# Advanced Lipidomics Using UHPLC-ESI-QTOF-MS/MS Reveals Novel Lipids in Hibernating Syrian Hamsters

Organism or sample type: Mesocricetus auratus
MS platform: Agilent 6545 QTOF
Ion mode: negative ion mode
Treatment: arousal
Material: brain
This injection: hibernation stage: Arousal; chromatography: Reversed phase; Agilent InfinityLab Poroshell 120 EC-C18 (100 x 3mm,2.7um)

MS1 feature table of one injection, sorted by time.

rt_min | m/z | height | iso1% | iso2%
12.34 | 1032.798 | 1.0e3 | - | -
12.35 | 878.684 | 2.5e3 | 71 | 59
12.35 | 902.728 | 2.2e3 | 49 | -
12.35 | 759.642 | 1.9e3 | 42 | -
12.35 | 732.627 | 1.5e3 | - | -
12.35 | 905.703 | 1.3e3 | - | -
12.35 | 984.729 | 9.9e2 | - | -
12.36 | 890.686 | 3.9e3 | - | -
12.36 | 892.638 | 2.7e3 | 51 | -
12.36 | 917.703 | 2.1e3 | 57 | -
12.36 | 1030.629 | 1.5e3 | 50 | -
12.36 | 1008.798 | 1.4e3 | 69 | -
12.36 | 871.689 | 1.0e3 | - | -
12.36 | 840.609 | 9.5e2 | - | -
12.36 | 996.731 | 8.9e2 | - | -
12.36 | 982.782 | 8.2e2 | - | -
12.37 | 866.623 | 5.6e3 | 50 | 18
12.37 | 758.606 | 3.2e3 | 68 | -
12.37 | 948.626 | 2.5e3 | 65 | -
12.37 | 914.728 | 2.4e3 | 68 | -
12.37 | 1497.976 | 2.2e3 | 100 | -
12.37 | 892.684 | 1.8e3 | 49 | -
12.37 | 1519.958 | 1.7e3 | 96 | -
12.37 | 974.641 | 1.3e3 | 51 | -
12.37 | 845.672 | 1.1e3 | - | -
12.37 | 957.723 | 9.7e2 | - | -
12.37 | 1444.931 | 7.5e2 | - | -
12.38 | 875.718 | 3.2e3 | 49 | 19
12.38 | 1421.947 | 1.3e3 | 80 | -
12.38 | 814.632 | 1.1e3 | - | -
12.38 | 822.637 | 9.2e2 | - | -
12.38 | 1016.803 | 1.9e3 | 79 | -
12.38 | 621.581 | 1.5e3 | - | -
12.39 | 1469.945 | 1.7e3 | 81 | -
12.39 | 457.275 | 1.5e3 | - | -
12.39 | 1042.818 | 1.2e3 | 72 | -
12.39 | 633.458 | 9.9e2 | - | -
12.39 | 242.965 | 9.4e2 | - | -
12.40 | 641.528 | 3.3e3 | 42 | 33
12.40 | 1447.963 | 3.0e3 | 86 | -
12.40 | 639.557 | 2.6e3 | 52 | -
12.40 | 223.081 | 1.0e3 | - | -
12.40 | 605.019 | 8.7e2 | - | -
12.40 | 259.998 | 7.4e2 | - | -
12.40 | 145.049 | 7.2e2 | - | -
12.41 | 1473.976 | 2.4e3 | 87 | -
12.41 | 309.278 | 2.0e3 | - | -
12.42 | 886.732 | 1.5e3 | 62 | -
12.42 | 1495.960 | 1.4e3 | 111 | -
12.42 | 1397.947 | 7.3e2 | - | -
12.43 | 659.537 | 4.0e3 | 40 | 39
12.43 | 772.655 | 9.9e2 | - | -
12.43 | 306.217 | 9.7e2 | - | -
12.43 | 799.675 | 8.7e2 | - | -
12.43 | 685.554 | 5.6e3 | 48 | 39
12.43 | 796.702 | 1.2e3 | - | -
12.43 | 325.149 | 1.1e3 | - | -
12.43 | 874.691 | 8.9e2 | - | -
12.43 | 505.497 | 7.4e2 | - | -
12.44 | 718.589 | 4.9e3 | - | -
12.44 | 831.589 | 1.5e3 | - | -
12.44 | 898.734 | 1.5e3 | 60 | -
12.44 | 722.664 | 1.2e3 | 57 | -
12.44 | 711.569 | 1.1e3 | 73 | -
12.44 | 1523.989 | 8.7e2 | 93 | -
12.44 | 1423.962 | 8.4e2 | 99 | -
12.45 | 829.583 | 4.2e3 | - | -
12.45 | 271.227 | 1.3e3 | - | -
12.45 | 443.257 | 1.2e3 | - | -
12.45 | 139.006 | 8.4e2 | - | -
12.45 | 742.649 | 8.2e2 | - | -
12.45 | 199.096 | 7.2e2 | - | -
12.46 | 699.625 | 1.5e3 | 48 | -
12.46 | 499.274 | 7.7e2 | - | -
12.46 | 157.086 | 7.6e2 | - | -
12.46 | 761.629 | 7.5e2 | - | -
12.47 | 734.666 | 5.8e3 | 55 | 25
12.47 | 692.655 | 2.4e3 | 50 | -
12.47 | 766.691 | 1.3e3 | 56 | -
12.47 | 669.615 | 7.9e2 | - | -
12.47 | 305.056 | 7.8e2 | - | -
12.48 | 966.788 | 5.2e3 | 60 | 28
12.48 | 217.002 | 3.4e3 | - | -
12.48 | 1018.819 | 1.7e3 | 91 | -
12.48 | 769.669 | 9.7e2 | - | -
12.48 | 680.650 | 7.2e2 | - | -
12.48 | 740.676 | 5.4e3 | 52 | 15
12.48 | 856.723 | 3.7e3 | 53 | 22
12.48 | 780.588 | 3.5e3 | - | -
12.48 | 885.702 | 2.8e3 | 54 | 22
12.48 | 746.641 | 2.2e3 | 45 | 39
12.48 | 648.629 | 2.0e3 | 56 | -
12.48 | 824.658 | 1.4e3 | - | -
12.48 | 798.637 | 1.4e3 | - | -
12.48 | 892.698 | 1.3e3 | - | -
12.48 | 716.629 | 1.1e3 | - | -
12.48 | 866.588 | 9.6e2 | - | -
12.48 | 916.743 | 9.3e2 | - | -
12.48 | 808.609 | 8.4e2 | - | -
12.48 | 919.719 | 8.1e2 | - | -
